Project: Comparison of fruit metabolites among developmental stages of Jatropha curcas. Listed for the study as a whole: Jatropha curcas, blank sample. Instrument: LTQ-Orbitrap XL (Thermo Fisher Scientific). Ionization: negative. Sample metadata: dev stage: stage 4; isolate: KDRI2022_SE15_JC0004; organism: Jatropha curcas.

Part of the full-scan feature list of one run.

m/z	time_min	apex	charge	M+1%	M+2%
429.033	12.76	1.4e5	-	-	-
445.059	12.76	1.1e5	-	-	-
399.186	12.76	7.5e4	-	-	-
597.165	12.79	5.5e5	1	23	-
147.066	12.79	4.7e5	-	-	-
865.244	12.79	2.9e5	2	59	-
471.134	12.79	2.0e5	-	-	-
505.082	12.79	1.7e5	-	-	-
713.203	12.79	8.3e4	-	-	-
205.035	12.81	4.0e5	-	-	-
718.197	12.81	2.4e5	2	45	-
173.009	12.81	1.7e5	-	-	-
1311.877	12.81	8.8e4	-	-	-
329.087	12.81	8.8e4	-	-	-
311.098	12.84	4.0e5	-	-	-
531.191	12.84	2.6e5	-	-	-
330.082	12.84	1.3e5	-	-	-
346.113	12.84	1.2e5	-	-	-
458.989	12.84	9.9e4	-	-	-
445.155	12.84	8.6e4	-	-	-
614.201	12.87	6.9e5	1	24	-
381.129	12.87	3.9e5	1	20	-
485.061	12.87	2.9e5	-	-	-
301.069	12.87	2.2e5	-	-	-
517.212	12.87	2.1e5	1	20	-
487.058	12.87	1.7e5	-	-	-
515.160	12.87	1.0e5	-	-	-
1095.418	12.87	7.4e4	-	-	-
857.247	12.90	4.7e5	2	55	-
223.045	12.90	1.2e5	-	-	-
427.144	12.90	9.9e4	-	-	-
1172.328	12.90	8.0e4	2	107	-
199.067	12.90	7.6e4	-	-	-
287.090	12.93	4.7e5	1	9	31
471.082	12.93	4.5e5	-	-	-
314.109	12.93	1.2e5	-	-	-
1311.379	12.93	1.1e5	-	-	-
341.108	12.93	8.6e4	-	-	-
495.170	12.93	7.4e4	-	-	-
298.122	12.96	5.3e5	-	-	-
507.134	12.96	4.4e5	1	26	-
473.079	12.96	3.0e5	1	21	-
405.139	12.99	2.3e5	-	-	-
186.077	13.02	2.8e5	-	-	-
369.129	13.02	2.4e5	1	16	-
128.959	13.02	2.2e5	-	-	-
215.032	13.02	1.1e5	-	-	-
479.090	13.02	1.1e5	-	-	-
159.030	13.02	8.7e4	-	-	-
1179.430	13.05	2.9e5	-	-	-
232.082	13.05	1.1e5	-	-	-
401.021	13.05	8.5e4	-	-	-
333.118	13.08	1.4e5	-	-	-
208.054	13.08	1.0e5	-	-	-
309.112	13.11	6.2e5	1	10	-
175.024	13.11	2.9e5	-	-	-
329.087	13.11	1.6e5	-	-	-
539.124	13.11	1.1e5	-	-	-
644.211	13.14	2.9e5	1	29	-
147.066	13.14	2.1e5	-	-	-
591.212	13.14	1.4e5	-	-	-
658.226	13.14	1.0e5	-	-	-
515.071	13.14	9.2e4	-	-	-
493.118	13.17	3.6e5	1	26	-
575.217	13.17	2.1e5	-	-	-
237.043	13.17	1.3e5	-	-	-
421.134	13.20	4.7e5	1	18	-
323.098	13.20	4.0e5	-	-	-
277.092	13.20	2.5e5	-	-	-
144.045	13.20	1.4e5	-	-	-
213.051	13.20	9.1e4	-	-	-
605.228	13.20	9.0e4	-	-	-
724.237	13.20	8.6e4	-	-	-
626.200	13.20	8.4e4	-	-	-
429.160	13.23	5.0e5	1	19	-
315.084	13.23	4.5e5	-	-	-
499.076	13.23	4.5e5	1	19	76
342.103	13.23	1.9e5	-	-	-
317.081	13.23	1.6e5	-	-	-
204.087	13.23	1.5e5	-	-	-
117.056	13.23	1.4e5	-	-	-
369.103	13.23	1.3e5	-	-	-
157.062	13.23	1.0e5	-	-	-
455.139	13.23	7.6e4	-	-	-
337.077	13.25	1.9e5	-	-	-
680.175	13.25	1.3e5	1	40	-
291.071	13.25	1.1e5	-	-	-
938.274	13.25	1.0e5	-	-	-
464.139	13.25	9.9e4	-	-	-
183.030	13.25	7.8e4	-	-	-
385.043	13.28	2.8e5	2	31	-
536.037	13.31	4.2e5	1	15	-
795.830	13.31	1.6e5	2	48	-
246.486	13.31	1.3e5	-	-	-
660.148	13.34	4.1e5	2	52	-
371.097	13.34	2.8e5	-	-	-
552.183	13.34	1.1e5	2	60	-
770.631	13.34	9.1e4	2	50	-
321.118	13.34	9.0e4	-	-	-
640.180	13.34	8.3e4	-	-	-
205.008	13.34	7.4e4	-	-	-
1049.281	13.37	6.0e5	1	47	35
444.089	13.37	7.8e4	-	-	-
528.935	13.40	3.4e5	1	25	10
512.961	13.40	2.8e5	1	15	-
795.328	13.40	2.5e5	-	-	-
159.066	13.40	2.0e5	-	-	-
335.017	13.40	9.8e4	-	-	-
232.082	13.40	8.3e4	-	-	-
429.160	13.43	2.5e5	-	-	-
770.130	13.43	2.1e5	-	-	-
405.139	13.46	1.4e5	-	-	-
205.071	13.46	1.3e5	-	-	-
337.113	13.46	9.6e4	-	-	-
410.999	13.46	7.5e4	-	-	-
182.045	13.49	2.5e5	-	-	-
499.165	13.49	1.5e5	-	-	-
279.108	13.52	2.3e5	-	-	-
206.031	13.52	1.9e5	-	-	-
628.216	13.52	1.3e5	1	27	-
175.061	13.52	1.1e5	-	-	-
478.058	13.52	1.1e5	-	-	-
377.108	13.52	1.1e5	-	-	-
457.155	13.55	2.7e5	-	-	-
221.012	13.55	8.4e4	-	-	-
331.102	13.58	1.7e5	-	-	-
329.087	13.58	9.4e4	-	-	-
359.108	13.58	8.0e4	-	-	-
204.033	13.60	5.1e5	-	-	-
737.202	13.60	4.3e5	1	34	-
301.092	13.60	2.3e5	-	-	-
458.092	13.60	1.0e5	-	-	-
431.093	13.60	8.0e4	-	-	-
573.138	13.60	7.4e4	-	-	-
419.118	13.63	2.2e5	-	-	-
206.045	13.63	1.4e5	-	-	-
311.134	13.63	1.3e5	-	-	-
242.066	13.63	1.3e5	-	-	-
147.066	13.63	1.2e5	-	-	-
386.119	13.63	1.0e5	-	-	-
452.058	13.63	8.6e4	-	-	-
548.160	13.63	8.4e4	-	-	-
588.066	13.66	3.2e5	1	30	71
414.103	13.66	2.8e5	-	-	-
344.098	13.66	2.8e5	-	-	-
404.074	13.66	2.5e5	-	-	-
364.124	13.66	2.3e5	-	-	-
429.160	13.66	1.8e5	-	-	-
345.093	13.66	1.0e5	-	-	-
379.033	13.66	1.0e5	-	-	-
216.087	13.66	8.9e4	-	-	-
537.144	13.69	5.6e5	1	20	-
367.124	13.69	1.2e5	-	-	-
409.043	13.72	9.3e4	-	-	-
251.994	13.72	7.6e4	-	-	-
391.123	13.75	4.0e5	1	16	-
293.087	13.75	3.8e5	1	12	-
330.082	13.75	1.1e5	-	-	-
642.195	13.75	9.3e4	-	-	-
331.066	13.78	6.2e5	-	-	-
489.000	13.78	4.8e5	-	-	-
243.996	13.78	1.6e5	-	-	-
142.051	13.78	1.5e5	-	-	-
330.119	13.78	1.5e5	-	-	-
289.056	13.78	1.2e5	-	-	-
386.075	13.78	1.1e5	-	-	-
680.175	13.78	9.9e4	-	-	-
401.108	13.81	4.6e5	1	20	-
371.097	13.81	3.2e5	1	17	-
205.035	13.81	1.8e5	-	-	-
504.995	13.81	8.9e4	-	-	-
445.193	13.81	8.1e4	-	-	-
348.128	13.81	7.4e4	-	-	-
493.118	13.84	3.1e5	1	19	-
208.063	13.84	1.4e5	-	-	-
217.071	13.84	1.2e5	-	-	-
337.069	13.84	7.3e4	-	-	-
173.082	13.84	7.3e4	-	-	-
650.200	13.87	1.2e5	-	-	-
350.109	13.87	9.1e4	-	-	-
140.986	13.87	8.4e4	-	-	-
539.123	13.87	7.8e4	-	-	-
335.097	13.90	1.5e5	-	-	-
499.165	13.90	1.3e5	-	-	-
389.108	13.93	2.0e5	-	-	-
359.097	13.93	7.3e4	-	-	-
426.160	13.96	6.3e5	1	19	-
367.123	13.96	3.4e5	-	-	-
279.108	13.96	1.6e5	-	-	-
729.263	13.96	1.5e5	1	38	-
218.103	13.96	1.3e5	-	-	-
416.131	13.96	1.2e5	-	-	-
380.155	13.96	1.2e5	-	-	-
421.134	13.96	1.2e5	-	-	-
499.128	13.96	8.4e4	-	-	-
600.124	13.96	8.2e4	-	-	-
443.150	13.96	7.5e4	-	-	-
479.139	13.99	3.7e5	1	19	-
1011.301	13.99	1.4e5	-	-	-
699.205	13.99	1.2e5	1	39	-
513.144	13.99	1.0e5	-	-	-
782.242	13.99	7.8e4	-	-	-
201.076	13.99	7.7e4	-	-	-
357.082	14.01	1.5e5	-	-	-
672.242	14.04	2.7e5	1	32	-
491.139	14.04	1.5e5	-	-	-
359.110	14.07	1.4e5	-	-	-
543.102	14.07	1.2e5	-	-	-
545.099	14.07	9.5e4	-	-	-
199.070	14.07	7.9e4	-	-	-
610.169	14.10	7.7e4	-	-	-
279.027	14.13	4.3e5	1	12	28
1073.376	14.13	3.7e5	1	38	19
215.056	14.13	3.6e5	-	-	-
111.045	14.13	3.2e5	-	-	-
453.123	14.13	2.5e5	-	-	-
306.046	14.13	2.5e5	-	-	-
459.113	14.13	2.4e5	-	-	-
525.063	14.13	2.3e5	1	25	-
857.445	14.13	1.9e5	1	68	-
333.045	14.13	1.9e5	-	-	-
509.090	14.13	1.8e5	-	-	-
1343.736	14.13	1.3e5	1	81	39
327.012	14.13	9.9e4	-	-	-
341.018	14.13	9.4e4	-	-	-
467.013	14.13	9.1e4	-	-	-
341.084	14.13	9.0e4	-	-	-
565.032	14.13	8.9e4	-	-	-
265.032	14.13	8.7e4	-	-	-
311.038	14.13	8.6e4	-	-	-
377.072	14.13	7.4e4	-	-	-
281.006	14.13	7.3e4	-	-	-
697.181	14.13	7.3e4	-	-	-
289.056	14.16	5.8e5	1	9	-
692.175	14.16	4.1e5	1	38	-
441.160	14.16	2.9e5	1	20	-
423.113	14.16	2.5e5	-	-	-
624.212	14.16	2.1e5	-	-	-
131.035	14.16	2.1e5	-	-	-
563.035	14.16	1.8e5	-	-	-
389.071	14.16	1.5e5	-	-	-
155.035	14.16	1.3e5	-	-	-
474.160	14.16	1.1e5	-	-	-
379.043	14.16	1.1e5	-	-	-
685.218	14.16	8.7e4	-	-	-
483.076	14.19	1.1e5	-	-	-
413.071	14.22	5.9e5	1	19	-
444.113	14.22	1.7e5	-	-	-
380.155	14.22	1.2e5	-	-	-
204.087	14.22	7.5e4	-	-	-
650.200	14.25	1.4e5	-	-	-
479.139	14.25	1.4e5	-	-	-
401.108	14.25	1.2e5	-	-	-
125.024	14.28	7.2e5	-	-	-
388.983	14.28	4.2e5	1	16	80
481.097	14.28	3.1e5	1	25	-
244.082	14.28	2.3e5	-	-	-
204.990	14.28	1.8e5	-	-	-
301.092	14.28	1.7e5	-	-	-
513.124	14.28	1.7e5	-	-	-
232.009	14.28	1.5e5	-	-	-
467.118	14.28	9.1e4	-	-	-
321.072	14.28	8.4e4	-	-	-
411.150	14.31	5.4e5	1	10	-
339.035	14.31	3.9e5	-	-	-
371.097	14.31	3.4e5	1	18	-
889.244	14.31	2.2e5	1	38	-
359.124	14.31	2.1e5	-	-	-
291.071	14.31	1.5e5	-	-	-
298.129	14.31	1.1e5	-	-	-
365.134	14.34	4.7e5	-	-	-
411.140	14.34	3.2e5	-	-	-
714.243	14.34	1.2e5	-	-	-
217.071	14.37	9.9e4	-	-	-
777.164	14.37	9.2e4	-	-	-
317.044	14.37	7.6e4	-	-	-
1241.347	14.40	1.2e5	1	53	-
823.053	14.42	3.1e5	-	-	-
868.110	14.42	2.2e5	-	-	-
175.061	14.42	1.8e5	-	-	-
198.988	14.42	1.6e5	-	-	-
1025.417	14.42	1.1e5	1	65	-
392.119	14.42	9.2e4	-	-	-
331.066	14.42	8.2e4	-	-	-
241.002	14.45	6.6e5	-	-	-
346.113	14.45	3.4e5	1	14	-
359.097	14.45	1.6e5	-	-	-
411.034	14.45	1.3e5	-	-	-
494.983	14.45	1.0e5	-	-	-
695.221	14.45	7.3e4	-	-	-
355.102	14.48	2.5e5	1	12	-
200.092	14.48	8.4e4	-	-	-
377.108	14.51	9.0e4	-	-	-
1155.295	14.51	7.4e4	1	51	-
865.196	14.54	3.2e5	1	57	16
315.071	14.54	2.5e5	1	16	-
962.284	14.54	2.5e5	1	49	-
649.152	14.54	2.1e5	-	-	-
833.144	14.54	1.7e5	-	-	-
173.045	14.54	1.7e5	-	-	-
213.088	14.54	1.0e5	-	-	-
578.179	14.57	6.5e5	1	28	-
153.055	14.57	5.4e5	-	-	-
459.149	14.57	4.2e5	1	16	-
442.924	14.57	3.8e5	-	-	-
843.254	14.57	2.7e5	1	46	-
349.059	14.57	2.7e5	-	-	-
449.040	14.57	2.0e5	1	35	89
409.134	14.57	1.7e5	-	-	-
1059.398	14.57	1.4e5	-	-	-
515.139	14.57	1.4e5	-	-	-
123.045	14.57	8.3e4	-	-	-
117.056	14.59	1.5e5	-	-	-
523.084	14.59	9.4e4	-	-	-
323.134	14.62	3.3e5	-	-	-
651.248	14.62	2.9e5	1	46	-
529.154	14.62	1.5e5	-	-	-
836.216	14.62	9.6e4	-	-	-
299.076	14.65	4.4e5	-	-	-
648.185	14.65	3.1e5	1	44	-
335.053	14.65	2.5e5	-	-	-
519.045	14.65	1.9e5	-	-	-
305.087	14.65	1.5e5	-	-	-
261.097	14.65	1.5e5	-	-	-
729.264	14.65	1.3e5	-	-	-
521.042	14.65	1.3e5	-	-	-
447.024	14.65	1.2e5	-	-	-
654.195	14.65	1.1e5	-	-	-
449.021	14.65	7.8e4	-	-	-
195.029	14.68	5.0e5	-	-	-
273.061	14.68	2.6e5	-	-	-
576.164	14.68	2.2e5	1	38	-
137.024	14.68	2.2e5	-	-	-
405.139	14.68	1.9e5	-	-	-
401.108	14.68	1.8e5	-	-	-
167.035	14.68	1.8e5	-	-	-
151.040	14.68	1.4e5	-	-	-
391.087	14.68	1.3e5	-	-	-
147.030	14.68	1.1e5	-	-	-
386.075	14.68	1.1e5	-	-	-
362.072	14.68	8.2e4	-	-	-
409.043	14.71	1.6e5	-	-	-
535.076	14.71	8.9e4	-	-	-
363.129	14.71	8.4e4	-	-	-
440.166	14.74	3.2e5	-	-	-
153.019	14.74	3.0e5	-	-	-
321.072	14.74	1.5e5	-	-	-
407.024	14.74	1.4e5	-	-	-
664.216	14.74	1.2e5	-	-	-
1322.648	14.74	1.1e5	-	-	-
439.933	14.74	1.0e5	-	-	-
351.084	14.74	9.0e4	-	-	-
337.113	14.74	8.7e4	-	-	-
291.108	14.77	7.1e5	1	12	-
175.061	14.77	3.3e5	-	-	-
391.123	14.77	1.5e5	-	-	-
533.149	14.77	1.4e5	-	-	-
640.216	14.77	1.3e5	1	45	-
1360.363	14.77	7.7e4	-	-	-
578.151	14.80	4.0e5	2	75	-
411.149	14.80	3.2e5	1	32	-
1157.310	14.80	2.9e5	1	58	33
465.123	14.80	1.6e5	-	-	-
601.154	14.80	1.2e5	-	-	-
795.211	14.80	9.3e4	1	51	-
279.108	14.83	3.7e5	-	-	-
1449.790	14.83	2.2e5	-	-	-
402.049	14.83	2.0e5	-	-	-
241.035	14.83	1.1e5	-	-	-
199.067	14.83	7.6e4	-	-	-
551.172	14.86	4.9e5	1	28	-
170.046	14.86	4.1e5	1	9	-
153.055	14.86	3.0e5	-	-	-
351.129	14.86	1.2e5	-	-	-
505.167	14.86	1.2e5	-	-	-
417.014	14.86	1.1e5	-	-	-
198.970	14.86	8.7e4	-	-	-
317.087	14.86	8.5e4	-	-	-
371.097	14.89	4.8e5	1	15	-
243.050	14.89	3.3e5	-	-	-
1091.291	14.89	3.3e5	1	57	24
546.153	14.89	3.0e5	1	27	-
322.122	14.89	1.8e5	-	-	-
1321.646	14.89	1.4e5	-	-	-
419.011	14.89	8.8e4	-	-	-
254.938	14.89	8.4e4	-	-	-
159.066	14.89	7.4e4	-	-	-
382.099	14.92	5.0e5	-	-	-
334.069	14.92	7.3e4	-	-	-
721.175	14.95	6.3e5	1	31	-
346.113	14.95	3.4e5	-	-	-
767.181	14.95	2.2e5	1	29	-
647.201	14.95	1.1e5	-	-	-
529.169	14.95	7.4e4	-	-	-
425.038	14.98	1.2e5	-	-	-
831.087	15.01	4.1e5	1	41	17
370.113	15.01	3.2e5	-	-	-
931.254	15.01	2.0e5	1	43	-
368.098	15.01	1.7e5	-	-	-
414.103	15.01	1.4e5	-	-	-
